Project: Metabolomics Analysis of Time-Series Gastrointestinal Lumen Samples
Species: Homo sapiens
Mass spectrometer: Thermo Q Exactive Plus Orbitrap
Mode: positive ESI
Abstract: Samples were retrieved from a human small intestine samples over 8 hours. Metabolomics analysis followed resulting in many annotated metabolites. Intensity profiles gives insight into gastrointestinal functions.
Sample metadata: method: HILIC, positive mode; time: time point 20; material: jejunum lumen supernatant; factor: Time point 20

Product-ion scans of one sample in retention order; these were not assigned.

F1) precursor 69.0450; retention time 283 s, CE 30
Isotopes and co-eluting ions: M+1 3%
+++ (30-100%): [69.045]

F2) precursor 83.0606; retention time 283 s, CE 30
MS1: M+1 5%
+++ (30-100%): [83.061]
+ (0-10%): [56.050]

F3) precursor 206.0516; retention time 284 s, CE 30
+++ (30-100%): [206.051, 164.041]
+ (0-10%): [165.024, 163.033]

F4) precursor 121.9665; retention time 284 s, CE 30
+++ (30-100%): [79.054, 81.070, 107.073]

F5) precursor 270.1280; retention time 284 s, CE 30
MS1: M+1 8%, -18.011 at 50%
+++ (30-100%): [207.059]
+ (0-10%): [225.071, 93.179, 121.498, 107.417, 62.623, 70.721]

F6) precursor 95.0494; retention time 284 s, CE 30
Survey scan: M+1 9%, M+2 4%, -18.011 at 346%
+++ (30-100%): [95.049, 67.054]

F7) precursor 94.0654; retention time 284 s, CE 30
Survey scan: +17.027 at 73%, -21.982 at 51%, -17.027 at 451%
+++ (30-100%): [94.065]
+ (0-10%): [67.055]

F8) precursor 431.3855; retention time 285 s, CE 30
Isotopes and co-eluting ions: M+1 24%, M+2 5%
+++ (30-100%): [81.070, 95.086, 413.303, 335.792]

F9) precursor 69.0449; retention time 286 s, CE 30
+++ (30-100%): [69.045]

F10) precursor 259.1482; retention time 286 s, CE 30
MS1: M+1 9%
+++ (30-100%): [216.237, 182.219, 64.680]

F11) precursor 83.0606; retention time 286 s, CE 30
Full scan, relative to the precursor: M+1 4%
+++ (30-100%): [83.061]
+ (0-10%): [56.050]

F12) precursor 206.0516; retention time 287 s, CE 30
+++ (30-100%): [206.051, 164.041]
+ (0-10%): [165.025, 196.980, 163.033]

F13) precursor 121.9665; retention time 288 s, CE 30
+++ (30-100%): [79.054, 81.070, 107.073]

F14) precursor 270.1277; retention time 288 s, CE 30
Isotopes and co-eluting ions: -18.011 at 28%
+++ (30-100%): [207.060]
+ (0-10%): [58.854, 221.267, 100.409, 232.404, 55.085]

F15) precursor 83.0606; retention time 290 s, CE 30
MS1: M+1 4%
+++ (30-100%): [83.061]
+ (0-10%): [56.050]

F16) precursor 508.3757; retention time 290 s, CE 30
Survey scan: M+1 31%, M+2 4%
+++ (30-100%): [59.061]

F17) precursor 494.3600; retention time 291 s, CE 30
+++ (30-100%): [494.361, 59.186, 261.411, 86.713]

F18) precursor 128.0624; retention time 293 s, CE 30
+++ (30-100%): [128.062]
+ (0-10%): [98.867, 69.212, 51.748, 67.806, 75.520, 52.487]

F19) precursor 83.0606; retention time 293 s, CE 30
+++ (30-100%): [83.061]
+ (0-10%): [56.050]

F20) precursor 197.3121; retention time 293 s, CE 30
+++ (30-100%): [155.086, 84.045, 95.086]

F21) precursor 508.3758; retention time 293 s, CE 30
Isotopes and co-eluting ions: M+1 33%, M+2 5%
+++ (30-100%): [59.061]

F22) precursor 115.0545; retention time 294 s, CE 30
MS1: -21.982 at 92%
+++ (30-100%): [115.055]
++ (10-30%): [72.081]
+ (0-10%): [91.068]

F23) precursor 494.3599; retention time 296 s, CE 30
+++ (30-100%): [197.175, 494.358, 197.195, 304.189, 262.258, 101.141, 103.026, 159.115]

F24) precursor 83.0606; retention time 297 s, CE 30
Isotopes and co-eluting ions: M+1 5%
+++ (30-100%): [83.061]
+ (0-10%): [56.050]

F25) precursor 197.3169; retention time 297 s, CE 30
+++ (30-100%): [84.044]

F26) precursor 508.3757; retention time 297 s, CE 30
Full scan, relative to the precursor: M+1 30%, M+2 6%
+++ (30-100%): [59.061]

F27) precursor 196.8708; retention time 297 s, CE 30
+++ (30-100%): [95.086]

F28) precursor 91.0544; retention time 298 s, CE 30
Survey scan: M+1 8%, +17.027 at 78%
+++ (30-100%): [91.054]
++ (10-30%): [65.039]

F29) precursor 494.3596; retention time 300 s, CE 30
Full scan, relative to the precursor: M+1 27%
+++ (30-100%): [414.301]
++ (10-30%): [494.357, 192.898, 339.273, 88.098, 68.014, 173.099, 129.931, 57.895]

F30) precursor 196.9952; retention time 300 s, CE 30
+++ (30-100%): [84.045]

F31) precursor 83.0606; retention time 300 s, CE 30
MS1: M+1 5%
+++ (30-100%): [83.061]
+ (0-10%): [56.050]

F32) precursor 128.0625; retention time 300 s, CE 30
+++ (30-100%): [128.062]
+ (0-10%): [108.576, 86.117, 75.589, 70.297]

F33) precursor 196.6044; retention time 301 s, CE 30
+++ (30-100%): [84.045, 81.070, 95.086]

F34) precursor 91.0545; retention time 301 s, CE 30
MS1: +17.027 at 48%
+++ (30-100%): [91.054]
+ (0-10%): [65.039]

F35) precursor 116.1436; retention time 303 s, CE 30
+++ (30-100%): [116.144, 74.097]

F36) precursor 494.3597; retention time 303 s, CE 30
+++ (30-100%): [414.340, 396.327]
+ (0-10%): [304.173, 413.290, 400.457, 157.200]

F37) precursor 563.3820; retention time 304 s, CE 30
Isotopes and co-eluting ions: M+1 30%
+++ (30-100%): [114.066]

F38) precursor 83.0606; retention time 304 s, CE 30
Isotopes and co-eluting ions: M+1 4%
+++ (30-100%): [83.061]
+ (0-10%): [56.050]

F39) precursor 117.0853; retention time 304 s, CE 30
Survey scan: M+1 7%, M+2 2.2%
+++ (30-100%): [117.085]
++ (10-30%): [89.090]
+ (0-10%): [107.101, 75.063]

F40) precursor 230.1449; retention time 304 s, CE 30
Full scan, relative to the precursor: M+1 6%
+++ (30-100%): [117.085, 114.067]

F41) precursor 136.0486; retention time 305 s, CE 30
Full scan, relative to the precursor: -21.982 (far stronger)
+++ (30-100%): [136.113, 136.022, 136.049]
++ (10-30%): [136.077]
+ (0-10%): [136.061]

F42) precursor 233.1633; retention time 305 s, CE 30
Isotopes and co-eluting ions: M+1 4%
+++ (30-100%): [117.085]

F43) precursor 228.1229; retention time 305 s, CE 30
+++ (30-100%): [114.067, 115.070]
+ (0-10%): [95.086]

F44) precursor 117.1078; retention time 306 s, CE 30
+++ (30-100%): [89.090]
++ (10-30%): [75.064]
+ (0-10%): [107.101]

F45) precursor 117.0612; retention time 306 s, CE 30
+++ (30-100%): [89.090]
++ (10-30%): [107.101, 75.063]

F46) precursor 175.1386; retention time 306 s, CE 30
+++ (30-100%): [59.061]
+ (0-10%): [117.085]

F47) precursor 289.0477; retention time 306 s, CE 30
+++ (30-100%): [193.999, 289.048]
+ (0-10%): [175.990]

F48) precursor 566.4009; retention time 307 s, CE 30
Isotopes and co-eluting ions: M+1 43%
+++ (30-100%): [117.085]
+ (0-10%): [114.067]

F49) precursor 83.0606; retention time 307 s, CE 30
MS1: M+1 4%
+++ (30-100%): [83.061]
+ (0-10%): [56.050]

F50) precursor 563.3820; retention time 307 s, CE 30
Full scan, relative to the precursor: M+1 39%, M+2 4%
+++ (30-100%): [114.067]

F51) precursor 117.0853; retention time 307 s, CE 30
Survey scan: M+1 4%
+++ (30-100%): [117.085]
++ (10-30%): [89.090]
+ (0-10%): [75.064, 107.101]

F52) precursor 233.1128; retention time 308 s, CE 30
+++ (30-100%): [117.085]

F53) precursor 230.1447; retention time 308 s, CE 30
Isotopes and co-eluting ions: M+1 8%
+++ (30-100%): [114.067, 117.085]

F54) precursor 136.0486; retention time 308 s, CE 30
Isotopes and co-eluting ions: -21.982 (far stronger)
+++ (30-100%): [136.049, 72.001, 94.882]

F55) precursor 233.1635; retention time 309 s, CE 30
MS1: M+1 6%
+++ (30-100%): [117.085]
+ (0-10%): [142.997]

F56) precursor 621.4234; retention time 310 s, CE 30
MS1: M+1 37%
+++ (30-100%): [114.067]

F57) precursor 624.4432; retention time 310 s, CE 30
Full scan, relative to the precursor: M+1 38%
+++ (30-100%): [117.085]

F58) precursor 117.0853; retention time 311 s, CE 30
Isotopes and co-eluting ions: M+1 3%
+++ (30-100%): [117.085]
++ (10-30%): [89.090]
+ (0-10%): [107.101, 75.063, 92.068]

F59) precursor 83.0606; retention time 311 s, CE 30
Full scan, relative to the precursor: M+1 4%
+++ (30-100%): [83.061]
+ (0-10%): [56.050]

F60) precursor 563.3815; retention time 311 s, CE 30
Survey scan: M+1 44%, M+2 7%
+++ (30-100%): [114.067]
